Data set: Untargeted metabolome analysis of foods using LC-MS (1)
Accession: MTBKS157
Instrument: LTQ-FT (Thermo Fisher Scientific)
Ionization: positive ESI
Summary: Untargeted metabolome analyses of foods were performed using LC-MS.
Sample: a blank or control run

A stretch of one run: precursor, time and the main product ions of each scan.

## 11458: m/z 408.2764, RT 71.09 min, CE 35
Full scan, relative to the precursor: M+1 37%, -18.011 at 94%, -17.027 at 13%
391.1710 ... 62%; 390.1892 ... 100%; 366.9589 ... 12%; 354.9307 ... 25%; 341.3613 ... 32%; 326.1252 ... 12%; 323.3710 ... 35%; 318.7257 ... 12%; 273.1903 ... 15%; 231.1889 ... 36%; 157.0110 ... 30%; 154.9622 ... 13%; 145.0872 ... 15%; 142.8610 ... 30%

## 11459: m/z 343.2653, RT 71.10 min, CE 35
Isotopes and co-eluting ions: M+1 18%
325.2700 ... 100%

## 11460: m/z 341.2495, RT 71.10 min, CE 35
323.2763 ... 100%

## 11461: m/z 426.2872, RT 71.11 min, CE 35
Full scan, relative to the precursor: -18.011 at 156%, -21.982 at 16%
409.3708 ... 33%; 407.9580 ... 100%; 398.4749 ... 5%; 382.3824 ... 9%; 379.8405 ... 16%; 365.4088 ... 7%; 349.3040 ... 16%; 337.2746 ... 8%; 293.3059 ... 7%; 285.3160 ... 15%; 283.2993 ... 23%; 271.1075 ... 16%; 265.7802 ... 8%; 213.0042 ... 9%

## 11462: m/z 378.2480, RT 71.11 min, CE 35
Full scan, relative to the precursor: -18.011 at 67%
361.2165 ... 100%; 360.1897 ... 81%; 346.8590 ... 16%; 343.2708 ... 16%; 342.6699 ... 46%; 319.3780 ... 12%; 291.2738 ... 24%; 275.1789 ... 16%; 247.9266 ... 15%; 163.0905 ... 13%; 157.0554 ... 13%; 146.9787 ... 16%; 144.8613 ... 32%; 139.0654 ... 11%

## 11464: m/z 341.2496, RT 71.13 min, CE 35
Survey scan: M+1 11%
323.2449 ... 100%

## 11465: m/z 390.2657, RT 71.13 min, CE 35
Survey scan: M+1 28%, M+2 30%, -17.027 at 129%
381.2453 ... 5%; 373.3537 ... 22%; 372.7123 ... 36%; 358.9736 ... 24%; 355.2726 ... 69%; 341.3442 ... 100%; 323.2355 ... 5%; 313.0191 ... 4%; 244.1840 ... 4%; 155.1586 ... 5%

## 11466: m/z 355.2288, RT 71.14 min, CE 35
337.2936 ... 100%; 313.6778 ... 42%

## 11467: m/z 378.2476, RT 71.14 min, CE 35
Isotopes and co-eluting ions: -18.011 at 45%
368.9550 ... 11%; 361.1114 ... 81%; 360.1074 ... 100%; 342.7276 ... 35%; 341.9036 ... 16%; 331.7160 ... 13%; 328.9571 ... 31%; 318.7913 ... 20%; 221.8403 ... 8%; 211.1637 ... 9%; 181.0750 ... 15%; 163.0859 ... 9%; 149.1380 ... 11%; 113.1341 ... 9%

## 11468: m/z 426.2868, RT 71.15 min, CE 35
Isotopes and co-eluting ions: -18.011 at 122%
408.1764 ... 100%; 407.2246 ... 27%; 396.1414 ... 14%; 391.3292 ... 12%; 390.2906 ... 11%; 389.3600 ... 14%; 388.4157 ... 10%; 385.1830 ... 10%; 373.3353 ... 9%; 367.1974 ... 9%; 330.2881 ... 17%; 199.8918 ... 8%; 146.9613 ... 9%; 124.8560 ... 8%

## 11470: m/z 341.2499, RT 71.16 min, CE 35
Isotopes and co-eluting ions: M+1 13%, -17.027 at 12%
323.3915 ... 100%; 247.2875 ... 6%

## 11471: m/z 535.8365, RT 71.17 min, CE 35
517.6180 ... 36%; 499.6862 ... 6%; 465.1074 ... 21%; 449.2184 ... 100%; 442.2661 ... 10%; 431.3022 ... 79%; 424.1459 ... 22%; 267.3323 ... 8%; 263.2645 ... 18%

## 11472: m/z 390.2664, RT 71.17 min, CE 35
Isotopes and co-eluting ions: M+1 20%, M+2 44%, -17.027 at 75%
372.8685 ... 51%; 362.1508 ... 5%; 359.0821 ... 11%; 355.2876 ... 43%; 349.0953 ... 6%; 341.2930 ... 100%; 167.2036 ... 5%

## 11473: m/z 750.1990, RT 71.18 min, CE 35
737.9852 ... 29%; 731.3578 ... 62%; 727.5632 ... 92%; 726.6285 ... 20%; 721.4781 ... 16%; 714.3378 ... 22%; 713.1854 ... 24%; 706.4695 ... 47%; 703.7526 ... 35%; 701.1362 ... 16%; 695.4609 ... 44%; 668.8150 ... 34%; 647.0562 ... 100%; 527.3421 ... 29%

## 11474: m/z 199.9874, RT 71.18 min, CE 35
190.9399 ... 8%; 171.9784 ... 6%; 158.8377 ... 100%; 157.0912 ... 4%; 95.0334 ... 6%

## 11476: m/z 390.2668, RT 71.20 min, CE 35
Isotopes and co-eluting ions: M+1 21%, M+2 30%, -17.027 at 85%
372.9994 ... 47%; 372.0784 ... 13%; 358.9406 ... 16%; 355.2023 ... 52%; 341.3306 ... 100%; 337.2469 ... 6%; 333.3093 ... 4%; 209.0464 ... 4%

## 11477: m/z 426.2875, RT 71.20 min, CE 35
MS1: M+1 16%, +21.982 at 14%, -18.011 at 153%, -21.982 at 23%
417.0224 ... 31%; 407.7583 ... 100%; 391.0263 ... 12%; 390.1738 ... 24%; 385.0277 ... 27%; 380.0730 ... 20%; 362.1202 ... 15%; 309.1770 ... 11%; 281.1879 ... 12%; 280.1669 ... 16%; 257.1064 ... 19%; 210.9711 ... 11%; 196.8473 ... 11%; 182.8838 ... 13%

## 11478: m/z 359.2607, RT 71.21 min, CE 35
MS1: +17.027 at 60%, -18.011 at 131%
341.2525 ... 100%; 271.0505 ... 6%; 265.2097 ... 9%; 251.2025 ... 14%; 221.0821 ... 5%

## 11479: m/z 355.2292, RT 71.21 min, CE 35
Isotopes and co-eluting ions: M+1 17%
337.2388 ... 100%; 313.8500 ... 34%; 243.2176 ... 4%

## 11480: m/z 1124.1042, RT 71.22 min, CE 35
1115.1226 ... 100%; 1107.4769 ... 32%; 1100.5581 ... 52%; 1061.4741 ... 11%; 975.1068 ... 63%; 938.8047 ... 26%; 880.0122 ... 38%; 531.4146 ... 5%; 486.9647 ... 27%

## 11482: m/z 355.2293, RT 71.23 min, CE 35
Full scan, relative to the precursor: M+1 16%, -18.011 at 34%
337.3378 ... 100%; 336.7069 ... 17%; 313.7642 ... 30%; 261.2800 ... 7%; 243.2996 ... 5%; 225.0961 ... 5%

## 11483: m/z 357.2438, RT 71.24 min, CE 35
341.2404 ... 100%; 323.2805 ... 5%; 313.1812 ... 5%; 296.2825 ... 4%; 295.1863 ... 8%; 265.2799 ... 4%; 251.2947 ... 17%

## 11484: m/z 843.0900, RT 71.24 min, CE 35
833.5573 ... 53%; 824.2751 ... 100%; 786.2109 ... 6%; 766.5267 ... 78%; 746.2314 ... 42%; 697.3461 ... 12%; 679.1583 ... 46%; 633.1512 ... 48%; 609.1998 ... 100%; 598.5625 ... 38%; 567.0942 ... 11%; 520.0819 ... 13%

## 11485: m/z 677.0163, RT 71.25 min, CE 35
668.1700 ... 53%; 659.6216 ... 56%; 658.5085 ... 100%; 654.7957 ... 25%; 650.3546 ... 53%; 645.3374 ... 37%; 633.7634 ... 10%; 630.3132 ... 62%; 626.4730 ... 40%; 511.7802 ... 16%; 451.3026 ... 14%; 399.2585 ... 16%; 328.8324 ... 26%; 213.1827 ... 13%

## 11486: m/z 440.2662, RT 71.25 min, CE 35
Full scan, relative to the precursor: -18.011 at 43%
431.2130 ... 36%; 423.3576 ... 24%; 422.0813 ... 69%; 421.4635 ... 100%; 409.0878 ... 27%; 404.9070 ... 38%; 404.0644 ... 28%; 399.2433 ... 22%; 390.9184 ... 40%; 380.8555 ... 35%; 373.0115 ... 19%; 351.3828 ... 41%; 279.2073 ... 29%; 137.0555 ... 10%

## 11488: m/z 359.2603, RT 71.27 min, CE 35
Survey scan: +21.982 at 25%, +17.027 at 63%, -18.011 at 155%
342.1662 ... 4%; 341.2108 ... 100%; 323.8815 ... 6%; 323.2242 ... 12%; 315.9463 ... 5%; 309.0463 ... 4%; 287.2886 ... 4%; 251.3026 ... 8%

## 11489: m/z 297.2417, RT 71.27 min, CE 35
279.1832 ... 100%; 239.1461 ... 10%

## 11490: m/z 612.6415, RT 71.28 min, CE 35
594.2482 ... 100%; 584.3670 ... 19%; 581.1418 ... 59%; 529.2116 ... 63%; 432.8467 ... 16%

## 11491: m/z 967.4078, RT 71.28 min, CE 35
882.4597 ... 77%; 544.3600 ... 100%

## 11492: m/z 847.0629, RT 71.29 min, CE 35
759.6605 ... 43%; 558.2321 ... 100%; 299.5282 ... 42%

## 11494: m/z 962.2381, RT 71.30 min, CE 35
944.7810 ... 48%; 933.7046 ... 100%; 929.2186 ... 48%; 924.7122 ... 45%; 633.7050 ... 25%; 576.4861 ... 13%; 402.4299 ... 54%

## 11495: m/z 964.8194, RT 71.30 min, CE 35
951.7348 ... 100%; 861.3008 ... 10%; 676.0984 ... 32%

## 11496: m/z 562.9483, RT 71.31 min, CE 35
553.4370 ... 61%; 545.5880 ... 98%; 544.3754 ... 63%; 540.4656 ... 66%; 528.1393 ... 37%; 527.2881 ... 55%; 522.6236 ... 27%; 521.6277 ... 51%; 513.2435 ... 65%; 509.0392 ... 35%; 498.2518 ... 34%; 488.4171 ... 50%; 484.5128 ... 100%; 475.1425 ... 64%

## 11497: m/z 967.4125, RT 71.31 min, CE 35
956.6782 ... 100%; 952.9062 ... 23%; 918.5731 ... 22%; 905.9197 ... 7%; 659.9140 ... 6%; 363.8386 ... 5%; 328.9850 ... 19%; 303.2407 ... 10%

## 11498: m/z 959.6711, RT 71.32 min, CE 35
947.7324 ... 100%; 943.3662 ... 21%; 941.5806 ... 13%; 924.7615 ... 22%; 913.1973 ... 41%; 859.4875 ... 17%; 855.8188 ... 77%; 847.6175 ... 44%; 841.4176 ... 38%; 717.4802 ... 11%; 615.2946 ... 47%

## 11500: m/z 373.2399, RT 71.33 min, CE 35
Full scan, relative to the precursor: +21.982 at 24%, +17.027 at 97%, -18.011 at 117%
364.2924 ... 10%; 355.2463 ... 100%; 354.1885 ... 10%; 345.3605 ... 10%; 344.1467 ... 4%; 337.2741 ... 17%; 332.0737 ... 5%; 331.0103 ... 5%; 311.1625 ... 4%; 309.0792 ... 6%; 306.1898 ... 6%; 279.2237 ... 17%; 164.9873 ... 8%; 146.9864 ... 5%

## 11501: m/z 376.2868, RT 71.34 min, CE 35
359.3773 ... 26%; 358.7068 ... 100%; 341.3640 ... 66%; 340.7501 ... 42%; 325.0156 ... 17%; 323.3598 ... 23%; 300.9963 ... 14%; 290.0977 ... 13%; 276.1342 ... 15%; 223.1668 ... 21%; 205.2118 ... 52%; 165.1046 ... 12%; 156.9915 ... 17%; 144.9091 ... 27%

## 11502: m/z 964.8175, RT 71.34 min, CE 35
950.9962 ... 100%; 890.5511 ... 84%; 544.7507 ... 15%

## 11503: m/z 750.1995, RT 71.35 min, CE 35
745.8813 ... 62%; 740.5128 ... 100%; 704.0900 ... 20%; 702.5030 ... 9%; 642.5112 ... 59%; 585.4792 ... 34%; 259.2251 ... 16%

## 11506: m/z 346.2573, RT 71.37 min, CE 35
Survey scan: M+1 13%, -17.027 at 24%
329.0788 ... 44%; 328.2509 ... 100%; 325.7844 ... 10%; 310.8926 ... 28%; 300.0724 ... 18%; 296.9267 ... 13%; 293.2812 ... 81%; 275.3224 ... 66%; 269.0732 ... 12%; 241.1791 ... 28%; 219.2090 ... 8%; 199.2401 ... 19%; 196.9789 ... 11%; 164.9834 ... 23%

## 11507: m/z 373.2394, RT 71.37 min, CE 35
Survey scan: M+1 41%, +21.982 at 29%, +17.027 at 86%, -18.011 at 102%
364.9967 ... 33%; 355.6638 ... 27%; 354.9571 ... 100%; 353.0635 ... 5%; 337.1451 ... 13%; 314.2162 ... 13%; 311.2818 ... 21%; 269.0977 ... 8%; 242.9611 ... 24%; 217.8766 ... 26%; 215.1727 ... 19%; 123.1468 ... 13%

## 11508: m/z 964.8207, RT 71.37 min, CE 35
949.1874 ... 9%; 947.1979 ... 100%; 928.4885 ... 16%; 902.3898 ... 62%; 757.3203 ... 9%; 724.8965 ... 14%; 622.1132 ... 28%; 501.6760 ... 16%

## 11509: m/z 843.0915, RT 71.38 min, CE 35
834.1912 ... 62%; 824.6625 ... 100%; 820.1279 ... 33%; 799.8691 ... 81%; 717.6063 ... 9%; 652.6960 ... 25%; 581.2879 ... 12%; 518.2941 ... 10%; 421.8611 ... 38%

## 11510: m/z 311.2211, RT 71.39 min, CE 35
293.2344 ... 100%; 275.2014 ... 6%; 253.1959 ... 10%

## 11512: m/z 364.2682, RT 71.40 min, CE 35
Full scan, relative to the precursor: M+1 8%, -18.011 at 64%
347.1406 ... 19%; 346.0774 ... 100%; 340.3895 ... 17%; 323.2256 ... 10%; 320.9261 ... 18%; 315.1289 ... 20%; 293.8832 ... 13%; 277.2967 ... 20%; 197.2506 ... 21%; 168.2038 ... 9%; 164.9314 ... 12%; 156.9685 ... 14%; 143.1452 ... 16%; 139.1242 ... 10%

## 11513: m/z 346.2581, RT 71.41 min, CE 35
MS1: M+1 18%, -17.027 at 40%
329.1226 ... 34%; 328.2802 ... 100%; 315.3723 ... 11%; 311.1965 ... 6%; 293.1637 ... 21%; 286.1881 ... 35%; 275.0972 ... 88%; 268.0917 ... 13%; 265.1806 ... 29%; 201.2152 ... 7%; 193.2380 ... 34%; 190.9261 ... 17%; 179.1863 ... 46%; 116.9668 ... 15%

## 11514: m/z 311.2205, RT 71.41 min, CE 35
293.1483 ... 100%; 275.1474 ... 11%; 253.2109 ... 7%; 251.0947 ... 5%

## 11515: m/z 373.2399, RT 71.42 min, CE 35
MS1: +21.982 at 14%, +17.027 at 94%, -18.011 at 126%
363.8111 ... 6%; 356.1927 ... 6%; 355.2132 ... 100%; 337.4132 ... 4%; 327.0759 ... 28%; 281.2809 ... 13%

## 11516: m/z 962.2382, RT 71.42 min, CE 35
926.0045 ... 12%; 917.5518 ... 56%; 895.0459 ... 16%; 887.2184 ... 98%; 786.7516 ... 100%

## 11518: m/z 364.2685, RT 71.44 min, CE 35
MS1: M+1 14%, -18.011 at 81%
348.2524 ... 15%; 346.9775 ... 44%; 346.0012 ... 100%; 328.1304 ... 27%; 315.1867 ... 8%; 310.1224 ... 10%; 295.2196 ... 10%; 259.0685 ... 22%; 229.9166 ... 9%; 225.2585 ... 12%; 224.1876 ... 13%; 215.0462 ... 9%; 211.0306 ... 8%; 153.0018 ... 17%

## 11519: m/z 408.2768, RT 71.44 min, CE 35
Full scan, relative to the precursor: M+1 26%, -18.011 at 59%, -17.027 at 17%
391.1870 ... 35%; 390.3780 ... 100%; 372.8956 ... 14%; 361.9742 ... 27%; 359.0321 ... 20%; 355.1224 ... 33%; 341.2535 ... 47%; 340.1032 ... 18%; 323.1987 ... 13%; 318.9875 ... 11%; 264.9785 ... 16%; 255.1927 ... 14%; 233.0006 ... 27%; 187.0002 ... 15%

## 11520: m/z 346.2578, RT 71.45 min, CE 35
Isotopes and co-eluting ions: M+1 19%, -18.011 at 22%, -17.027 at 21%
329.0441 ... 92%; 328.3358 ... 100%; 304.8275 ... 25%; 293.3161 ... 88%; 288.9309 ... 19%; 275.1657 ... 56%; 268.9656 ... 23%; 267.1810 ... 27%; 251.1572 ... 26%; 211.1736 ... 34%; 208.9225 ... 21%; 205.1169 ... 21%; 199.2174 ... 34%; 151.0697 ... 29%

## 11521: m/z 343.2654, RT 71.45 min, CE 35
325.2298 ... 100%

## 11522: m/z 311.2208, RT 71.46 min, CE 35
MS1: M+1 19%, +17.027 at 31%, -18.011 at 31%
293.1546 ... 100%; 283.0507 ... 5%; 275.0148 ... 10%; 253.1950 ... 6%; 182.9449 ... 5%

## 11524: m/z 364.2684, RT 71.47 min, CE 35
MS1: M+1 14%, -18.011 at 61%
354.8841 ... 42%; 346.7325 ... 74%; 346.0621 ... 100%; 329.0238 ... 62%; 293.1021 ... 37%; 278.9537 ... 28%; 259.2223 ... 36%; 219.2127 ... 27%; 213.2314 ... 28%; 183.2353 ... 31%; 152.8800 ... 28%; 151.1207 ... 27%; 147.1819 ... 29%; 111.0956 ... 26%

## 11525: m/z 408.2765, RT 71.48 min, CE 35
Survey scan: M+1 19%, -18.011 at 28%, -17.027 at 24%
391.3925 ... 71%; 390.2444 ... 100%; 378.6927 ... 11%; 377.1288 ... 15%; 363.7414 ... 9%; 362.0282 ... 14%; 355.1689 ... 9%; 342.8931 ... 8%; 325.8418 ... 15%; 323.2627 ... 14%; 281.3017 ... 10%; 239.1144 ... 10%; 222.8842 ... 10%; 159.2059 ... 11%

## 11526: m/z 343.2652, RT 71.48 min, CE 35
325.2534 ... 100%; 307.3575 ... 4%

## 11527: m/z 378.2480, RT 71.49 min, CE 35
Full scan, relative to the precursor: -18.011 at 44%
369.9928 ... 20%; 361.1047 ... 44%; 360.2345 ... 100%; 343.0001 ... 45%; 336.9866 ... 21%; 313.9344 ... 21%; 289.0197 ... 68%; 261.1612 ... 25%; 237.2981 ... 22%; 197.0584 ... 40%; 189.1693 ... 20%; 173.0292 ... 23%; 150.9635 ... 23%; 144.8291 ... 23%

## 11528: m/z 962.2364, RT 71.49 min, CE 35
945.0881 ... 26%; 943.8552 ... 41%; 926.0646 ... 18%; 869.3493 ... 100%; 763.9675 ... 18%; 689.7410 ... 8%; 630.1469 ... 24%

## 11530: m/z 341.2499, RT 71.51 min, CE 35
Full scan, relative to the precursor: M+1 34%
323.3610 ... 100%

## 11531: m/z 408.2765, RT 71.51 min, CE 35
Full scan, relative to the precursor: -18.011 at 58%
391.3589 ... 100%; 390.1779 ... 77%; 372.7033 ... 25%; 359.0743 ... 18%; 355.1115 ... 18%; 341.3820 ... 69%; 338.4088 ... 18%; 318.7271 ... 56%; 294.7499 ... 22%; 285.9963 ... 36%; 234.0411 ... 31%; 183.1599 ... 15%; 175.9909 ... 14%; 172.9623 ... 17%

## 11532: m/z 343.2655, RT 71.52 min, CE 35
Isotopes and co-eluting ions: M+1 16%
325.2503 ... 100%

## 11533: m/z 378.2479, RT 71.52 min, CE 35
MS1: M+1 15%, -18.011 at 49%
361.1253 ... 100%; 360.4386 ... 64%; 359.7262 ... 43%; 343.3608 ... 30%; 342.7468 ... 80%; 341.3431 ... 19%; 337.1495 ... 27%; 288.9042 ... 43%; 267.1060 ... 15%; 197.1465 ... 17%; 165.1235 ... 15%; 156.9484 ... 16%; 154.8160 ... 22%; 144.9856 ... 20%

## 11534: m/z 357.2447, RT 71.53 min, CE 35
340.1931 ... 4%; 339.2076 ... 100%; 321.2256 ... 9%; 315.8962 ... 9%; 315.1686 ... 4%

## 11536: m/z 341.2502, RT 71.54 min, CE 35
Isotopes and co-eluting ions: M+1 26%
323.2485 ... 100%

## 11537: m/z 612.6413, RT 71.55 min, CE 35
595.1542 ... 70%; 593.9952 ... 100%; 584.4320 ... 49%; 574.2821 ... 17%; 571.4332 ... 53%; 567.1463 ... 24%; 564.9322 ... 13%; 553.9047 ... 60%; 552.2570 ... 33%; 519.2083 ... 31%; 468.5463 ... 25%; 428.6516 ... 17%; 356.2569 ... 20%; 355.3522 ... 30%

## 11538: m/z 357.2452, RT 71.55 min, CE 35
339.1923 ... 100%; 321.1740 ... 5%; 315.9663 ... 10%

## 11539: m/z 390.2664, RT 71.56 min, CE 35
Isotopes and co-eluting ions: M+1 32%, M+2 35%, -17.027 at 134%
372.9784 ... 77%; 369.7152 ... 50%; 359.2749 ... 13%; 355.2857 ... 80%; 354.4170 ... 60%; 341.2001 ... 100%; 323.0526 ... 5%; 318.9347 ... 10%; 298.0769 ... 8%; 287.1473 ... 6%; 141.1043 ... 9%

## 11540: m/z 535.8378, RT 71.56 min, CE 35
535.8449 ... 28%; 527.1043 ... 24%; 518.1022 ... 53%; 517.1818 ... 44%; 498.9050 ... 93%; 494.0814 ... 40%; 490.0213 ... 100%; 477.1117 ... 29%; 474.5251 ... 27%; 471.8657 ... 48%; 449.1368 ... 99%; 447.1514 ... 34%; 393.1808 ... 35%; 363.2363 ... 24%

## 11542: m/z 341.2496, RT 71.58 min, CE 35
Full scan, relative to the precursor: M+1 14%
323.2856 ... 100%; 305.3330 ... 5%

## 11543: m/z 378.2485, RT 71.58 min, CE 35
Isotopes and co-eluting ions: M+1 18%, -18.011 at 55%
361.3335 ... 100%; 356.8289 ... 51%; 354.7119 ... 16%; 347.2337 ... 20%; 342.6953 ... 69%; 307.3236 ... 15%; 289.0302 ... 18%; 252.8681 ... 26%; 239.2157 ... 37%; 238.0774 ... 29%; 229.2231 ... 45%; 179.0627 ... 75%; 156.9811 ... 27%; 135.1479 ... 17%

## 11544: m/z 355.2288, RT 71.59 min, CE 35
337.2146 ... 100%; 313.8807 ... 50%; 309.1960 ... 4%

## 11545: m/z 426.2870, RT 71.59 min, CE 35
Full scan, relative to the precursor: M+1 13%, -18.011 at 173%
409.3588 ... 36%; 408.2748 ... 58%; 407.4948 ... 25%; 391.1383 ... 26%; 366.3644 ... 100%; 339.1940 ... 20%; 320.8004 ... 11%; 309.1577 ... 17%

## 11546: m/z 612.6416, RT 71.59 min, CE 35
603.7158 ... 81%; 597.2963 ... 9%; 595.3689 ... 100%; 594.6219 ... 60%; 574.0321 ... 23%; 537.8940 ... 43%; 535.0869 ... 46%; 356.0909 ... 5%; 343.0518 ... 14%; 257.2729 ... 22%; 233.2823 ... 42%

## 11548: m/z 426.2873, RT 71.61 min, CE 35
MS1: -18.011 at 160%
409.2557 ... 14%; 408.2567 ... 100%; 391.4308 ... 11%; 390.7547 ... 7%; 383.6750 ... 6%; 382.1342 ... 7%; 380.2384 ... 6%; 352.0479 ... 5%; 314.0244 ... 5%; 309.8798 ... 20%; 303.1828 ... 5%; 245.2695 ... 8%; 239.0641 ... 7%; 123.0124 ... 5%

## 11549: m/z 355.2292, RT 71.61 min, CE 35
337.2499 ... 100%; 313.7210 ... 41%; 243.0788 ... 4%

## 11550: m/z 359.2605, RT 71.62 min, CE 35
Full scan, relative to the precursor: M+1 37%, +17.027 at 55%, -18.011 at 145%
341.2066 ... 100%; 323.3465 ... 4%; 313.2610 ... 4%; 265.2707 ... 5%; 251.2551 ... 11%

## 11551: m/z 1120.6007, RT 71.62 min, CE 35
1106.4902 ... 100%; 990.1682 ... 32%; 952.6903 ... 69%; 890.4111 ... 36%; 844.2222 ... 16%; 746.2377 ... 43%

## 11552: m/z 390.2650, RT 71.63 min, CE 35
373.0123 ... 67%; 372.3342 ... 21%; 359.0043 ... 45%; 355.0055 ... 72%; 346.4236 ... 7%; 341.3249 ... 100%; 323.1446 ... 12%; 308.2603 ... 5%; 264.0492 ... 10%; 251.2610 ... 7%; 243.1900 ... 7%; 225.1950 ... 8%; 202.9950 ... 6%; 172.1443 ... 6%

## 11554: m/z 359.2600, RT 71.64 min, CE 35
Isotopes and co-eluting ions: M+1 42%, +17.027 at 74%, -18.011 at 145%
341.2938 ... 100%; 323.3106 ... 13%; 265.2165 ... 5%

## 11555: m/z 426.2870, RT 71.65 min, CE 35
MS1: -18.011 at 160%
422.0927 ... 13%; 417.2592 ... 17%; 409.2694 ... 23%; 408.2258 ... 100%; 407.1891 ... 9%; 390.8284 ... 14%; 363.1953 ... 9%; 352.8210 ... 33%; 349.8426 ... 9%; 339.1954 ... 14%; 326.2528 ... 13%; 281.2927 ... 10%; 256.1155 ... 9%; 182.0971 ... 13%

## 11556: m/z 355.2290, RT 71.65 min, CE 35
337.2408 ... 100%; 331.7025 ... 5%; 313.7681 ... 32%

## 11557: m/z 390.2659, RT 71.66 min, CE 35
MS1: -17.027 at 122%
373.1551 ... 20%; 372.2366 ... 15%; 358.9230 ... 6%; 355.1175 ... 46%; 348.9666 ... 6%; 341.1996 ... 100%; 337.3401 ... 11%

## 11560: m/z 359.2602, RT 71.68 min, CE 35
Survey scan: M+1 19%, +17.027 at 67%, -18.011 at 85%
342.2268 ... 6%; 341.2209 ... 100%; 328.1900 ... 4%; 323.2551 ... 5%; 173.0522 ... 4%

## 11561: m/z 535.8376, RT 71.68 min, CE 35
526.1857 ... 100%; 518.2662 ... 20%; 517.4106 ... 92%; 507.4030 ... 22%; 492.5364 ... 33%; 489.0450 ... 57%; 475.8737 ... 21%; 463.7230 ... 52%; 461.0865 ... 80%; 447.1006 ... 57%; 437.4758 ... 56%; 363.1354 ... 15%; 339.1755 ... 50%; 245.1955 ... 33%

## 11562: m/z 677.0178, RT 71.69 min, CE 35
640.2672 ... 20%; 631.2328 ... 100%; 396.3619 ... 44%

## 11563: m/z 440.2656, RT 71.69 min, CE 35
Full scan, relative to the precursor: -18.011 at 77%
423.2268 ... 34%; 422.2464 ... 100%; 419.1286 ... 49%; 412.7805 ... 8%; 401.9711 ... 9%; 399.0702 ... 21%; 395.1885 ... 8%; 386.1725 ... 11%; 384.4212 ... 32%; 337.2374 ... 8%; 333.3480 ... 13%; 329.0682 ... 11%; 295.2564 ... 16%; 240.0637 ... 13%

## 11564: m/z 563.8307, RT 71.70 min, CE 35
554.3573 ... 56%; 547.4343 ... 13%; 546.4217 ... 40%; 545.8215 ... 100%; 544.9193 ... 59%; 529.1829 ... 18%; 509.0672 ... 15%; 504.7500 ... 21%; 432.1312 ... 60%; 424.2281 ... 10%; 399.4050 ... 14%; 362.3409 ... 20%; 338.9680 ... 12%; 312.9015 ... 20%

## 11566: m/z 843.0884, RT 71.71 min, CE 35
824.2620 ... 8%; 806.3587 ... 6%; 801.2537 ... 14%; 796.4134 ... 25%; 719.3871 ... 100%; 699.6272 ... 19%; 698.2957 ... 27%; 472.9024 ... 31%; 450.4313 ... 27%; 403.2779 ... 12%; 340.2238 ... 9%

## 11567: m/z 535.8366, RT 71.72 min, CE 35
520.4741 ... 37%; 517.2859 ... 100%; 499.1166 ... 27%; 476.7669 ... 24%; 473.4918 ... 36%; 463.0388 ... 31%; 449.3890 ... 33%; 435.1860 ... 34%; 423.9699 ... 61%; 416.3028 ... 27%; 348.3718 ... 28%; 285.2639 ... 43%; 251.1381 ... 62%; 231.1756 ... 85%

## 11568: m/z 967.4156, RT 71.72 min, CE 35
903.7469 ... 31%; 901.1385 ... 23%; 868.0173 ... 15%; 838.3152 ... 100%; 636.1865 ... 31%
